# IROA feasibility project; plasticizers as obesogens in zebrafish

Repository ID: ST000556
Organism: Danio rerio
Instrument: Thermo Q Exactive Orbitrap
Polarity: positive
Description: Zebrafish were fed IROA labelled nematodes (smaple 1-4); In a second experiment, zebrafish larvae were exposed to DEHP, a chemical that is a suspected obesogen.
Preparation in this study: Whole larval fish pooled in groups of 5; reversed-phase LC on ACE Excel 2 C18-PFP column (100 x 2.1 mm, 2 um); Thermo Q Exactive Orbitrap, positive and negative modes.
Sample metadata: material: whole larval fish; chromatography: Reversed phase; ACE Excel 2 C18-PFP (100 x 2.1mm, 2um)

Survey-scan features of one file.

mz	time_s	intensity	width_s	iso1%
379.247	513	4.2e4	2	38
77.999	514	5.2e4	10	-
136.544	514	2.2e5	2	-
90.521	514	9.1e4	2	-
139.075	514	7.5e4	4	-
277.068	514	4.3e4	2	-
127.539	514	4.0e4	3	-
387.198	514	3.8e4	3	-
279.170	514	3.8e4	2	-
175.096	514	2.8e5	2	7
82.022	514	1.9e5	4	-
111.080	514	9.1e4	4	-
99.014	514	8.7e4	7	-
129.091	514	7.5e4	4	-
148.554	514	5.2e4	2	-
254.069	514	4.7e4	2	-
102.006	515	7.9e4	7	-
83.085	515	3.7e4	3	-
82.019	515	3.6e4	6	-
235.094	515	1.1e5	3	13
213.112	515	1.1e5	3	14
341.157	515	8.6e4	3	19
97.534	516	4.7e4	6	-
70.514	516	4.3e4	6	-
73.532	516	7.0e4	9	-
295.114	516	1.5e5	2	13
290.159	516	5.9e4	2	-
311.088	516	4.2e4	2	-
313.162	517	1.8e5	3	15
265.104	517	6.8e4	4	-
83.037	517	6.2e4	17	-
218.984	517	4.7e4	88	-
401.261	517	4.1e4	2	47
82.022	518	1.8e5	9	-
156.042	518	1.7e5	88	-
142.123	518	5.2e4	3	-
120.044	518	4.7e4	2	-
138.055	518	4.5e4	3	-
222.134	519	4.6e4	2	-
83.517	519	6.5e4	3	-
218.124	519	3.7e4	2	-
363.236	519	6.0e4	2	28
144.031	519	4.9e4	7	-
90.505	519	8.5e4	8	-
90.550	519	7.7e4	3	-
181.122	519	6.2e4	3	-
355.172	520	4.8e4	3	-
190.071	520	1.7e5	8	-
287.088	520	8.0e4	2	14
200.101	520	6.1e4	2	-
294.190	520	4.3e4	2	-
177.040	520	4.1e4	5	-
167.055	520	2.3e5	7	-
266.160	520	3.9e4	2	-
102.062	520	6.1e4	1	-
345.131	522	5.6e4	2	-
349.114	522	7.9e4	3	22
324.200	522	5.6e4	2	-
283.115	522	2.5e5	2	15
278.159	522	1.2e5	2	-
90.503	522	8.9e4	4	-
271.151	522	8.6e4	3	-
102.007	522	7.9e4	5	-
299.089	522	7.3e4	2	-
297.130	522	5.4e4	3	-
89.507	523	1.9e5	3	-
212.140	523	9.6e4	2	-
102.062	523	7.3e4	3	-
164.558	523	4.9e4	2	-
90.550	523	8.3e4	3	-
153.050	523	4.8e4	2	-
221.609	523	4.6e4	3	-
363.237	524	1.7e5	3	18
73.532	524	7.1e4	8	-
181.099	524	1.2e5	2	29
311.146	524	7.5e4	5	-
249.109	524	4.3e4	2	-
361.190	524	3.7e4	2	-
219.122	524	5.1e4	2	-
236.149	524	3.7e4	2	-
241.105	524	1.4e5	2	12
113.059	524	7.1e4	4	-
201.096	524	4.9e4	3	-
285.130	525	9.7e4	4	16
169.086	525	1.6e5	3	11
155.070	525	7.2e4	7	-
109.065	525	6.4e4	3	-
245.137	525	3.9e4	2	-
89.507	525	2.0e5	3	-
90.548	525	9.9e4	31	-
102.060	525	7.9e4	8	-
70.514	525	4.7e4	10	-
147.044	526	4.9e4	7	-
287.146	526	3.6e4	2	-
208.096	527	1.6e5	2	13
341.157	527	5.6e4	3	13
291.120	527	4.8e4	3	-
111.080	527	1.2e5	3	10
193.083	527	9.9e4	3	-
140.054	527	5.6e4	14	-
89.507	527	1.9e5	3	-
171.101	527	1.9e5	3	-
153.091	527	8.4e4	4	9
188.128	527	7.9e4	3	9
108.536	527	3.9e4	7	-
89.060	527	3.2e5	3	-
130.562	527	2.6e5	3	-
142.070	527	2.1e5	3	-
194.175	527	2.0e5	3	9
121.556	527	1.2e5	4	-
201.088	527	7.7e4	3	-
119.054	527	4.0e4	3	-
142.123	528	7.8e4	3	-
101.096	528	7.4e4	3	-
130.086	528	6.3e4	3	-
247.085	528	5.1e4	3	-
255.121	528	4.5e4	5	-
145.122	528	4.5e4	4	-
108.073	528	4.6e4	3	-
277.104	528	5.8e4	2	-
99.014	529	8.5e4	10	-
82.022	529	1.8e5	4	-
90.506	529	7.5e4	10	-
217.133	529	6.7e4	3	16
73.532	529	6.6e4	2	-
81.014	529	3.7e4	9	-
83.037	529	6.2e4	7	-
98.984	530	1.5e5	158	-
341.193	530	5.0e4	2	-
90.549	530	7.9e4	3	-
102.061	530	6.9e4	5	-
141.091	530	1.1e5	27	-
324.200	530	7.4e4	2	20
345.130	531	5.8e4	2	10
313.162	531	1.6e5	3	18
183.101	531	7.0e4	3	21
102.062	531	6.8e4	2	-
230.138	531	4.2e4	2	-
235.094	531	3.6e4	3	-
95.086	531	3.6e4	15	-
212.101	531	9.3e4	2	-
175.133	531	3.9e4	4	-
102.007	531	7.4e4	3	-
197.115	531	5.7e4	5	-
285.130	532	1.3e5	3	16
211.133	532	7.5e4	4	15
82.019	532	4.2e4	5	-
251.124	532	1.2e5	5	-
325.161	532	4.5e4	3	-
336.201	532	4.0e4	3	-
246.169	532	3.9e4	4	-
193.083	533	7.0e4	3	-
90.549	533	8.8e4	3	-
125.096	533	5.6e4	3	-
184.133	533	3.6e4	2	-
188.127	533	5.4e4	3	-
97.534	533	5.0e4	28	-
202.144	533	4.9e4	2	-
245.137	534	1.5e5	2	13
171.564	534	4.7e4	2	-
295.114	534	4.4e4	2	-
227.128	534	4.3e4	2	-
82.022	534	1.8e5	7	-
90.503	534	8.9e4	8	-
102.006	534	8.1e4	3	-
96.526	534	5.6e4	75	-
77.999	534	4.4e4	7	-
70.514	535	5.3e4	11	-
89.507	535	2.0e5	2	-
345.152	535	7.5e4	2	19
182.190	535	4.7e4	3	-
297.131	535	4.0e4	2	-
179.063	535	1.0e5	3	11
269.135	535	5.6e4	3	-
341.157	536	1.5e5	3	17
234.133	536	1.1e5	3	10
102.062	536	7.4e4	5	-
293.135	536	5.0e4	10	-
73.532	536	7.2e4	13	-
262.165	536	4.4e4	3	-
266.159	536	6.9e4	2	-
287.088	536	5.3e4	2	-
294.190	536	4.2e4	2	-
89.507	537	1.9e5	3	-
168.016	537	9.7e4	202	-
363.236	537	4.5e4	3	-
167.085	537	4.4e4	2	-
253.177	537	1.2e5	2	14
90.548	537	9.3e4	6	-
177.164	537	5.2e4	2	-
195.174	537	4.7e4	2	-
263.148	537	4.4e4	2	-
213.185	537	4.2e4	2	-
280.174	538	7.1e4	2	-
326.253	538	4.1e4	5	-
309.226	538	1.6e5	4	17
109.022	538	9.9e4	95	-
365.119	538	8.5e4	2	19
77.999	538	5.3e4	6	-
343.172	538	5.3e4	5	-
285.130	538	1.9e5	3	12
82.022	538	1.7e5	3	-
331.208	538	1.2e5	5	-
83.517	538	7.0e4	19	-
153.054	539	1.7e5	10	11
265.104	539	4.5e4	5	-
83.037	539	5.9e4	7	-
129.127	540	1.1e5	7	-
111.117	540	3.7e4	8	-
82.022	541	1.8e5	3	-
83.517	541	6.9e4	2	-
363.236	541	6.8e4	4	17
321.130	541	3.7e4	2	-
329.193	541	3.6e4	2	-
225.112	542	4.8e4	3	-
89.507	542	1.9e5	3	-
229.141	542	1.5e5	2	-
207.158	543	3.1e5	2	11
224.185	543	1.2e5	2	10
387.198	543	4.3e4	2	-
77.999	543	4.6e4	5	-
102.007	543	8.8e4	9	-
70.514	543	4.7e4	63	-
90.521	543	8.8e4	4	-
345.227	544	8.8e4	4	-
221.609	544	8.4e4	4	-
327.140	544	3.7e4	11	-
380.264	544	4.6e4	2	21
253.141	544	3.8e4	3	-
73.532	545	7.2e4	4	-
218.138	545	1.0e5	2	-
83.517	545	8.3e4	12	-
201.112	545	7.4e4	5	-
343.171	545	6.3e4	3	19
177.127	545	6.5e4	3	21
223.093	545	4.6e4	3	-
82.022	546	1.9e5	4	-
183.101	546	1.4e5	3	13
239.088	546	4.6e4	3	-
217.107	546	3.6e4	3	-
102.062	547	7.4e4	5	-
102.008	547	7.3e4	2	-
97.991	547	1.6e5	192	-
363.236	547	5.1e4	2	-
73.532	547	6.3e4	5	-
399.199	548	5.8e4	3	19
110.522	548	1.4e5	141	-
277.104	549	8.6e4	9	18
272.148	549	5.3e4	6	-
256.129	549	2.3e5	3	-
248.111	549	1.2e5	3	17
236.110	549	1.0e5	2	20
97.534	549	5.4e4	12	-
255.122	549	5.2e4	6	-
202.122	549	1.3e5	3	17
177.060	549	5.3e4	3	-
211.135	549	4.8e4	3	-
190.105	549	4.0e4	2	-
244.128	549	2.3e5	2	-
162.054	549	6.2e4	2	-
113.059	550	6.9e4	4	-
197.120	550	6.5e4	2	-
102.006	550	8.9e4	8	-
90.505	550	8.9e4	19	-
387.198	551	1.2e5	3	20
83.037	551	6.6e4	10	-
291.120	551	5.6e4	5	-
207.099	551	3.9e4	3	-
269.135	551	8.7e4	9	-
167.106	551	4.6e4	5	-
177.127	552	2.0e5	3	13
345.152	552	7.2e4	3	18
337.161	552	4.0e4	3	-
73.532	552	6.9e4	4	-
130.509	552	4.8e4	48	-
89.507	553	1.9e5	10	-
199.130	553	8.5e4	3	-
249.109	553	4.1e4	2	-
99.014	553	8.1e4	14	-
227.128	553	6.7e4	4	-
177.148	553	6.4e4	3	-
279.156	553	4.1e4	21	-
267.157	553	3.6e4	4	-
219.137	554	6.1e4	3	18
277.141	554	5.3e4	3	-
209.116	554	3.8e4	3	-
153.091	554	6.2e4	4	-
139.111	554	4.1e4	10	-
143.551	554	3.0e5	2	-
125.096	554	2.9e5	2	9
143.106	554	1.1e5	3	-
268.085	554	7.4e4	2	-
134.546	554	6.3e4	2	-
211.094	554	7.3e4	3	-
251.184	554	5.3e4	2	-
293.076	554	5.3e4	2	-
83.038	554	4.6e4	2	-
175.573	554	4.5e4	2	22
102.007	555	8.8e4	3	-
307.091	555	4.4e4	2	-
82.019	555	3.6e4	3	-
339.140	555	4.7e4	7	-
83.517	556	6.9e4	6	-
83.038	557	3.9e4	3	-
147.062	558	5.6e4	3	-
109.101	558	1.6e5	2	8
155.106	558	1.3e5	3	11
127.112	558	9.7e4	3	-
195.099	558	9.4e4	2	-
90.549	558	9.3e4	43	-
173.117	558	6.4e4	3	-
279.120	558	2.5e5	4	15
274.165	558	1.2e5	3	17
343.172	558	4.1e4	4	-
302.194	558	4.0e4	3	29
257.136	558	5.0e4	5	-
393.244	558	4.1e4	3	-
295.095	559	5.4e4	4	-
83.536	559	8.9e4	53	-
73.532	559	6.4e4	5	-
327.141	559	4.7e4	7	-
267.120	560	9.3e4	5	14
102.061	560	9.0e4	21	-
89.507	561	2.0e5	8	-
102.006	561	8.3e4	1	-
205.059	561	6.8e4	2	-
155.047	561	3.7e4	2	-
99.014	561	7.5e4	6	-
156.067	562	9.8e4	4	16
73.065	562	2.3e5	4	6
139.075	562	7.6e4	3	-
159.065	562	4.3e4	3	-
241.068	562	3.7e4	3	-
89.507	562	2.0e5	8	-
222.170	562	1.1e5	3	-
82.019	562	3.8e4	10	-
236.185	562	2.7e5	3	14
144.559	562	9.6e4	4	-
135.554	562	4.9e4	4	-
108.536	562	4.3e4	4	-
73.532	563	7.1e4	6	-
229.084	563	3.6e4	3	-
102.006	563	8.8e4	4	-
201.112	563	8.3e4	4	12
186.019	563	7.1e4	89	-
152.947	563	6.3e4	88	-
256.169	563	4.5e4	3	24
90.521	563	9.3e4	2	-
102.063	564	8.7e4	2	-
251.124	564	1.7e5	3	14
251.162	565	1.6e5	2	15
83.517	565	7.5e4	7	-
246.169	565	5.8e4	2	-
229.143	565	5.6e4	3	-
211.169	565	6.9e4	2	14
102.062	566	1.0e5	2	-
90.507	566	7.0e4	20	-
244.154	566	4.7e4	5	-
217.107	566	3.7e4	3	-
255.943	566	4.3e4	87	-
228.133	567	7.1e4	3	-
195.137	567	4.7e4	4	-
309.166	567	3.9e4	4	-
283.094	567	5.1e4	2	-
267.120	567	2.4e5	3	14
262.165	567	7.7e4	3	-
127.075	567	7.1e4	3	-
249.109	567	4.7e4	6	-
183.102	568	6.1e4	9	-
405.243	568	5.2e4	2	-
111.537	568	1.0e5	205	-
83.517	568	8.3e4	3	-
155.059	568	3.7e4	6	-
238.141	568	4.0e4	2	-
216.159	569	1.6e5	2	10
198.149	569	1.1e5	2	13
367.269	569	6.4e4	5	22
345.228	569	1.0e5	2	20
384.295	569	8.2e4	5	24
389.251	569	7.1e4	5	-
73.532	569	6.2e4	4	-
239.125	570	2.3e5	5	14
99.080	570	5.0e4	6	-
171.005	570	3.9e4	140	-
89.507	570	1.9e5	2	-
102.007	570	9.0e4	2	-
184.115	570	8.3e4	4	-
90.503	570	8.2e4	11	-
327.217	571	5.9e4	3	27
276.144	571	4.6e4	2	-
73.532	571	6.5e4	2	-
82.022	571	2.0e5	36	-
83.517	571	8.0e4	2	-
475.235	572	3.9e4	2	-
483.255	572	5.1e4	2	-
113.017	573	4.9e4	89	-
427.227	573	5.7e4	2	-
214.122	573	4.6e4	3	-
157.122	573	3.6e4	3	-
89.507	574	1.9e5	6	-
